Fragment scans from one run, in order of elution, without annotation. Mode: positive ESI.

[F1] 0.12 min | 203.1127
<Mz>82.9952 98.0911 101.0041 101.9452 101.9678 102.0880 111.0007 123.0766 128.9467 142.9650 143.0138 143.0484 151.0690 161.0849 161.9615 168.0997 173.0977 186.1097</Mz>
<y>100.0 3.1 77.7 16.7 2.1 2.6 1.1 2.3 21.1 7.4 18.5 98.6 7.6 5.2 11.8 2.7 15.6 5.6</y>

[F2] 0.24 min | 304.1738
<Mz>59.0608 69.0329 69.0676 88.0715 88.1089 91.0479 96.9920 98.9733 99.0071 104.9868 111.1111 113.0553 140.0312 157.0452 159.0178 159.0641 175.0065 178.0595 183.9453 199.1584 200.0527 200.0894 203.0090 203.0527 203.0764 220.1033 221.0931 227.1230 231.0650 231.0783 244.0014 245.1149 262.1180 262.1418 262.9689 287.1396</Mz>
<y>3.2 6.3 2.5 1.1 17.0 1.2 1.2 7.8 3.0 6.2 4.8 100.0 1.4 4.5 1.5 3.0 8.4 7.2 12.3 6.0 2.6 6.8 1.7 3.4 2.6 3.1 4.5 3.6 5.0 2.7 2.8 2.8 5.9 2.9 27.9 32.7</y>

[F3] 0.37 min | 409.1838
<Mz>104.9922 134.0598 152.0702 163.1238 166.0862 178.0854 186.9941 192.1010 217.1329 235.1441 244.9536 268.9991 326.1967 352.2109 366.2288 409.1808</Mz>
<y>5.1 5.8 61.8 3.9 3.8 34.9 10.5 16.4 10.6 71.9 13.5 11.4 50.6 21.6 8.7 100.0</y>

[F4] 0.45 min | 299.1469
<Mz>69.0350 85.0304 91.0568 107.0855 108.0891 111.0434 119.0878 129.0562 130.9384 134.0685 135.0800 136.0829 147.0650 165.0752 180.9755 182.0835 186.9985 196.1002 197.1059 211.0859 211.1226 212.1311 224.0951 225.1028 237.1095 239.1190 239.1337 240.1235 243.0635 257.1278 263.2023 271.1447 281.1324 281.2102 282.1407 284.1340</Mz>
<y>25.6 7.3 6.7 35.8 8.2 16.2 8.3 29.9 19.8 10.4 100.0 39.3 23.1 57.2 9.9 8.8 13.8 9.5 8.8 8.7 16.2 24.7 6.5 32.1 7.5 15.4 10.1 6.6 6.8 11.7 9.7 30.3 6.4 8.6 76.1 6.9</y>

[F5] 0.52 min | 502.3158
<Mz>88.0771 88.1137 119.0867 135.0801 281.1406 415.2101 500.7187</Mz>
<y>10.0 100.0 12.9 2.4 2.1 25.3 1.8</y>

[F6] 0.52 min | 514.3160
<Mz>55.0577 83.0870 100.1134 119.0863 135.0807 207.0654 281.1391 295.1183 303.1239 321.1327 397.2038 415.2116 512.6716 514.3146</Mz>
<y>1.1 3.4 32.8 16.9 4.0 1.2 3.5 0.7 2.0 1.2 0.8 30.0 1.3 100.0</y>

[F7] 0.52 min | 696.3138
<Mz>119.0824 135.0800 148.1124 281.1822 281.2367 282.1707 282.2115 310.1400 310.2401 323.1382 409.1715 410.1665 415.2124 432.2340 437.1948 438.1942 453.1757 454.1748 581.5309 696.3139</Mz>
<y>1.1 1.1 3.4 1.0 1.4 1.7 2.0 100.0 1.5 1.8 1.4 2.4 15.2 7.7 2.7 5.5 2.0 2.0 2.2 73.3</y>

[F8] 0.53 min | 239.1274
<Mz>57.0369 59.0516 77.0398 82.0746 84.0793 91.0562 105.0350 108.0872 110.0242 112.0441 117.0922 120.0873 120.0943 123.0792 123.1162 127.0498 128.0312 151.1126 152.0695 155.0452 155.0790 157.1440 161.1304 162.0963 163.0759 170.0792 179.1455 180.9834 183.1250 197.0566 197.0887 197.1080 197.1520 203.1885 221.1571 222.1198</Mz>
<y>2.9 10.6 14.7 3.3 2.5 3.3 64.1 1.9 3.8 1.7 7.4 2.6 2.2 2.7 2.7 4.4 3.0 2.3 5.3 3.8 2.0 2.6 4.7 3.4 100.0 5.0 2.7 3.3 2.2 1.7 6.6 2.3 4.0 2.3 6.7 2.4</y>

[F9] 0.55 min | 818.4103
<Mz>105.0713 119.0862 135.0802 267.1238 281.1379 295.1182 387.1808 397.2002 404.2069 415.2118 432.2384 818.4097</Mz>
<y>1.4 11.1 3.2 2.0 6.2 1.2 26.3 1.6 14.1 100.0 45.9 23.7</y>

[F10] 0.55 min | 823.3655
<Mz>409.1620 437.1930 823.3646</Mz>
<y>22.3 100.0 27.0</y>

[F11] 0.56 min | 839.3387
<Mz>425.1353 437.1917 453.1676 839.3364</Mz>
<y>29.1 7.9 100.0 22.8</y>

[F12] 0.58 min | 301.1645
<Mz>55.0201 55.0252 81.0709 88.1142 113.0597 147.0200 171.1115 180.9778 183.1172 212.0999 241.0402 241.1048 255.1099 259.1320 266.1852 284.1578 284.1876 284.3030 301.1603</Mz>
<y>15.3 7.9 1.6 6.1 100.0 9.8 1.5 61.3 6.4 2.6 7.3 1.8 13.2 3.8 1.9 7.9 15.9 9.9 53.9</y>

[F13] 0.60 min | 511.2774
<Mz>97.0764 113.0613 269.1373 415.2039 511.2745</Mz>
<y>70.4 1.0 3.0 1.9 100.0</y>

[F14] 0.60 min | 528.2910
<Mz>79.0575 88.1141 100.1133 111.0422 114.0920 119.0847 133.0855 135.0803 173.9731 177.1110 195.1225 206.0132 239.1475 248.0219 260.0088 261.9981 274.0369 278.0280 281.1304 281.1456 283.1742 327.2008 334.0633 361.2862 394.0751 397.2078 413.8906 415.1773 415.2122 439.3544 468.1133 468.1303 475.3731 493.3700 511.3842 528.2968</Mz>
<y>1.3 1.3 1.3 1.4 13.3 25.4 6.4 8.3 2.8 4.1 4.4 3.4 1.8 4.3 7.0 1.7 1.3 1.3 2.4 2.4 3.5 15.8 4.3 2.0 6.7 2.1 1.6 1.6 63.8 1.6 3.2 10.3 1.7 6.7 17.2 100.0</y>

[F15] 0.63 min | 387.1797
<Mz>69.0357 77.0398 79.0552 83.0506 85.0287 91.0553 93.0709 102.1284 103.0538 105.0705 119.0498 119.0861 121.0650 127.0412 129.0534 133.0644 147.0645 157.1017 159.1163 173.1311 175.0153 201.1270 219.1395 227.0463 231.0773 263.0910 265.1064 267.1223 275.0675 281.1009 286.1437 327.0750 331.1303 369.1677 369.2115 387.1853</Mz>
<y>1.3 1.6 1.3 1.2 0.6 0.8 2.3 2.2 1.0 51.7 2.0 1.1 10.2 0.6 1.3 1.8 1.9 0.8 0.8 1.0 14.8 1.0 1.2 1.4 2.1 0.6 0.6 4.1 4.5 2.0 1.0 1.1 39.5 1.2 0.7 100.0</y>

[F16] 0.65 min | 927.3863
<Mz>453.1579 513.1786 867.3592 927.3806</Mz>
<y>7.2 100.0 18.4 44.1</y>

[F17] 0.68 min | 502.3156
<Mz>88.0762 88.1135 119.0863 135.0810 281.1394 415.2112 500.7175 502.3089</Mz>
<y>2.1 100.0 6.5 1.5 1.4 13.6 1.7 92.1</y>

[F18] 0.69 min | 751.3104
<Mz>337.1046 437.1934 751.3083</Mz>
<y>12.6 100.0 12.6</y>

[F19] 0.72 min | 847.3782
<Mz>119.0864 120.0896 135.0811 136.0844 281.1392 282.1425 295.1186 296.1215 397.2015 398.2051 415.2114 416.2159 432.2382 433.2426</Mz>
<y>14.4 4.2 4.6 1.2 8.4 3.9 2.2 1.0 1.7 1.7 100.0 96.4 32.7 32.8</y>

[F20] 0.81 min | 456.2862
<Mz>59.0634 88.0775 88.1133 89.0610 119.0872 133.0853 149.1351 156.1380 159.1163 177.1125 201.1871 253.2225 261.2173 271.2421 277.2195 279.2376 287.2429 289.2195 303.2347 305.2549 307.2293 327.2002 357.3079 361.3033 367.3024 375.3286 377.3454 385.3082 393.3425 403.3210 421.3317 439.2297 439.3404</Mz>
<y>10.2 7.9 100.0 2.6 4.8 2.3 1.7 3.0 1.8 2.0 2.8 1.6 2.7 1.8 2.2 5.2 2.4 1.8 2.8 1.8 1.8 5.1 3.3 1.7 5.2 16.7 1.9 17.4 2.6 48.2 65.2 2.1 52.9</y>

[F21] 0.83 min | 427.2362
<Mz>59.0635 100.1132 119.0872 133.0852 284.1825 363.3349 367.1287 373.3109 391.3361 409.2993 409.3264 409.3444 410.3279 427.2352</Mz>
<y>22.2 2.1 3.1 1.6 2.5 0.6 1.2 1.8 0.6 1.2 0.9 1.8 5.9 100.0</y>

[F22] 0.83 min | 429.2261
<Mz>59.0623 79.0566 83.0506 91.0576 98.9849 100.1108 102.1295 105.0730 107.0894 115.0570 117.0709 119.0870 133.0670 133.1016 135.0793 149.0936 157.1029 175.0148 243.1002 257.0615 261.2256 277.1123 281.1324 281.1434 295.1505 309.1730 309.1909 313.1202 369.1818 370.1828 385.2408 411.3132 412.1798 429.2276</Mz>
<y>1.9 0.9 2.5 2.5 1.3 1.0 1.6 2.5 0.7 2.2 0.7 40.9 4.3 32.5 5.5 4.7 1.8 2.3 2.0 2.1 0.5 1.1 2.7 1.6 2.2 0.6 1.7 40.0 45.9 1.2 9.2 7.2 2.6 100.0</y>

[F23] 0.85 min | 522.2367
<Mz>260.9907 337.0226 385.1628 393.0850 437.1950 449.1479 460.1699 466.1755 505.2141 522.2369</Mz>
<y>4.8 11.1 1.0 44.8 4.2 100.0 1.3 2.2 11.3 16.2</y>

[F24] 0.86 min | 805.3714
<Mz>391.1855 421.2206 437.1928 805.3712</Mz>
<y>18.1 2.6 100.0 36.8</y>

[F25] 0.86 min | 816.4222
<Mz>119.0853 133.0642 135.0808 235.1338 251.1282 281.1380 295.1184 385.2001 397.2095 401.1877 402.2287 415.2115 420.1893 432.2374 437.1954 438.2061 816.4323</Mz>
<y>9.6 10.3 2.6 2.1 48.8 7.2 2.1 36.6 2.2 1.5 27.3 100.0 1.0 27.2 1.1 1.7 32.4</y>

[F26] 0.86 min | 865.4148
<Mz>119.0854 343.1552 407.1867 433.1799 433.2419 434.1836 437.1960 449.1289 450.1507 451.2099 451.2959 451.3361 453.1663 461.2822 865.4135</Mz>
<y>1.1 1.4 1.3 2.7 1.2 2.3 45.8 1.4 1.6 100.0 3.2 2.0 6.8 1.0 37.6</y>

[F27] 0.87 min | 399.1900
<Mz>57.0727 83.0502 83.0573 91.0553 98.9791 101.1133 107.0890 117.0728 119.0871 120.0895 127.0518 129.0701 147.0747 175.0182 185.0998 187.0164 199.0591 199.0752 227.0464 235.1509 253.1573 256.9638 283.1068 287.0695 299.1650 338.9701 343.1310 364.3002</Mz>
<y>1.5 3.7 1.3 1.4 1.1 1.7 1.8 1.1 23.1 3.7 1.3 2.7 1.0 3.9 1.5 1.2 1.2 4.3 10.6 8.3 1.8 7.8 6.2 25.7 10.5 10.7 100.0 1.1</y>

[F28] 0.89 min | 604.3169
<Mz>83.0860 100.1135 102.1301 177.1258 190.1563 207.1036 263.1685 385.1583 419.1927 437.1912 438.2099 505.2204 545.3076 548.2459 586.4156 587.3388 587.4283 602.4041 604.3214</Mz>
<y>0.7 10.4 0.6 2.1 0.5 1.7 2.1 1.0 0.5 3.3 0.5 1.8 1.2 2.7 0.6 1.3 1.9 2.2 100.0</y>

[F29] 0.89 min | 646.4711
<Mz>89.0613 100.1110 133.0887 177.1103 215.1371 215.1993 230.2478 231.2516 232.1498 232.1682 232.2506 259.2280 341.1499 397.1963 413.2122 415.2110 415.2546 419.1638 432.2296 437.1903 438.2090 460.2705 461.2833 479.3375 485.2656 499.1540 503.2907 503.3089 586.2933 611.2373 629.3129 629.3692 629.4449 629.4807 644.3843 646.4698</Mz>
<y>1.1 1.0 2.1 2.9 0.9 1.0 9.4 8.4 0.8 1.4 2.5 1.5 1.6 0.9 0.6 3.5 0.6 0.8 1.6 1.8 0.7 0.7 0.7 0.7 0.6 1.8 0.7 1.5 3.0 1.0 0.6 2.0 12.8 2.1 1.8 100.0</y>

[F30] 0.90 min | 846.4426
<Mz>119.0865 135.0810 281.1384 295.1181 397.2002 415.2112 432.2379 846.4357</Mz>
<y>8.4 2.1 8.7 1.4 1.8 100.0 30.8 17.7</y>

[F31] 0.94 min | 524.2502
<Mz>165.0327 175.0157 275.0687 313.1178 321.0298 331.1301 339.0369 377.0908 387.1917 394.0866 395.1013 433.1525 450.1573 451.1638 489.3611 507.2236 507.3631</Mz>
<y>1.1 1.7 1.5 1.1 1.2 13.3 2.3 5.6 6.8 1.5 24.4 6.0 2.4 100.0 1.4 7.7 1.2</y>

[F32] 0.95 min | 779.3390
<Mz>365.1376 393.2169 437.1933 438.1960 479.2348 481.2089 481.2253 673.1475 719.1768 719.2393 779.3420</Mz>
<y>95.8 2.0 100.0 1.9 2.4 1.4 1.3 1.1 1.2 3.2 37.3</y>

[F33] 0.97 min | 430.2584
<Mz>88.0761 88.1137 102.1310 105.0708 119.0855 120.0877 129.0544 133.0645 133.1014 134.1003 135.0761 199.1106 235.1269 245.1165 251.1281 263.1340 279.1224 281.2480 283.0622 333.2856 347.1444 367.2020 377.3148 385.2020 395.1823 395.2124 395.2745 395.2954 412.2640 413.1989 430.2575</Mz>
<y>3.1 44.0 0.8 2.4 3.2 1.9 1.3 67.7 1.6 0.7 0.9 1.2 0.9 1.2 62.6 1.5 7.3 0.8 0.7 0.7 0.7 1.2 1.0 14.7 3.0 0.9 0.7 0.8 1.4 12.4 100.0</y>

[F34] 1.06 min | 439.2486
<Mz>59.0646 88.1142 89.1157 100.1106 101.1105 111.0460 119.0855 133.0631 151.0747 161.1311 163.1475 173.1246 177.1165 214.9561 223.1694 251.1918 261.1119 305.1772 338.2185 375.3317 386.3135 393.3392 403.3202 404.3219 421.3134 421.3355</Mz>
<y>11.4 14.3 4.9 11.4 15.8 23.0 100.0 12.1 8.6 6.7 6.7 9.2 4.7 15.4 7.8 5.5 66.6 6.1 9.6 10.2 15.5 6.9 40.4 10.5 7.2 25.1</y>

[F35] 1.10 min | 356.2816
<Mz>57.0751 88.0783 88.1136 89.1161 90.1189 93.0689 100.1135 102.1254 119.0890 127.0552 128.0627 129.0711 133.0700 143.0860 143.1576 147.0808 155.0794 159.1127 171.1159 185.1353 189.1196 189.1335 209.0327 227.0450 227.1260 269.1695 277.1741 283.1112 293.1847 303.2665 321.2355 321.2810 339.1703 339.2092 339.2419 356.2783</Mz>
<y>5.4 4.6 100.0 53.5 12.0 2.9 2.3 3.1 2.8 3.3 5.4 12.5 2.6 5.5 2.4 5.5 1.9 1.9 6.0 7.2 4.9 1.7 2.2 57.8 4.6 3.3 2.5 91.7 2.6 3.5 5.4 5.4 94.5 1.9 11.5 78.8</y>

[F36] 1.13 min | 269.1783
<Mz>57.0751 67.0544 69.0745 79.0523 80.9730 82.9783 98.9838 99.9891 100.9884 113.0581 123.1156 127.0865 144.1591 155.0463 156.0486 157.0502 169.0617 186.9967 211.1048 211.1128 212.1135 213.1143 252.1332 252.2262 269.1762</Mz>
<y>2.4 3.0 3.0 1.1 8.9 3.3 100.0 6.5 98.1 1.3 1.3 1.8 2.4 6.7 8.4 23.6 2.6 2.2 7.9 2.9 15.1 22.7 1.9 2.6 42.8</y>

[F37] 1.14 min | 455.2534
<Mz>59.0633 88.1149 100.1129 119.0869 223.1756 263.1194 317.2299 367.3612 391.3794 392.3321 395.1692 397.1975 419.3664 437.2899 437.3605 438.3356 455.2505</Mz>
<y>48.1 0.6 0.6 2.9 0.7 1.1 1.1 1.4 1.2 0.6 0.6 1.5 4.1 0.9 1.9 1.9 100.0</y>

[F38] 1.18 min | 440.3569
<Mz>57.0754 88.1108 89.0617 95.0485 100.1141 102.1271 123.0828 133.0642 133.0861 139.0780 151.0738 177.1129 185.2023 229.2155 271.1279 273.1483 273.2505 283.1737 289.1419 305.2539 335.2816 341.1857 359.2882 376.3156 377.2924 377.3151 387.2623 387.2915 387.3290 405.3374 422.2644 422.3340 423.2122 423.2880 423.3333 440.3539</Mz>
<y>1.6 3.3 5.8 1.5 12.0 2.8 4.6 20.0 8.4 2.7 2.1 13.9 1.4 4.2 5.8 37.8 3.5 13.1 16.7 2.4 1.9 2.6 1.3 2.7 2.0 4.1 5.5 3.4 2.1 6.3 1.4 2.9 15.4 6.5 70.0 100.0</y>

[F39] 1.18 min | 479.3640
<Mz>303.1246 337.2591 337.2770 338.2471 338.2768 345.1651 372.0987 399.3055 415.3509 416.3167 419.1818 420.1913 425.3458 443.3646 443.3940 449.1892 461.3463 462.3291 477.8526 479.3605</Mz>
<y>4.0 2.1 2.8 1.4 52.2 2.9 2.2 3.1 4.7 1.6 100.0 1.2 2.4 2.4 4.5 3.3 1.7 5.8 3.4 78.2</y>

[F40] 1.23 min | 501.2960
<Mz>59.0628 69.0766 119.0812 120.0862 185.1174 307.1651 417.1490 419.1844 433.1198 456.2524 458.2273 465.3827 484.3751 501.2939</Mz>
<y>24.4 0.7 1.3 0.7 0.7 1.2 0.7 4.8 4.3 5.5 1.1 4.3 1.8 100.0</y>

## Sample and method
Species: Homo sapiens
Method: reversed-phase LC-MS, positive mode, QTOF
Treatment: rest
Material: plasma
Clinical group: scleroderma, low risk of PAH
Data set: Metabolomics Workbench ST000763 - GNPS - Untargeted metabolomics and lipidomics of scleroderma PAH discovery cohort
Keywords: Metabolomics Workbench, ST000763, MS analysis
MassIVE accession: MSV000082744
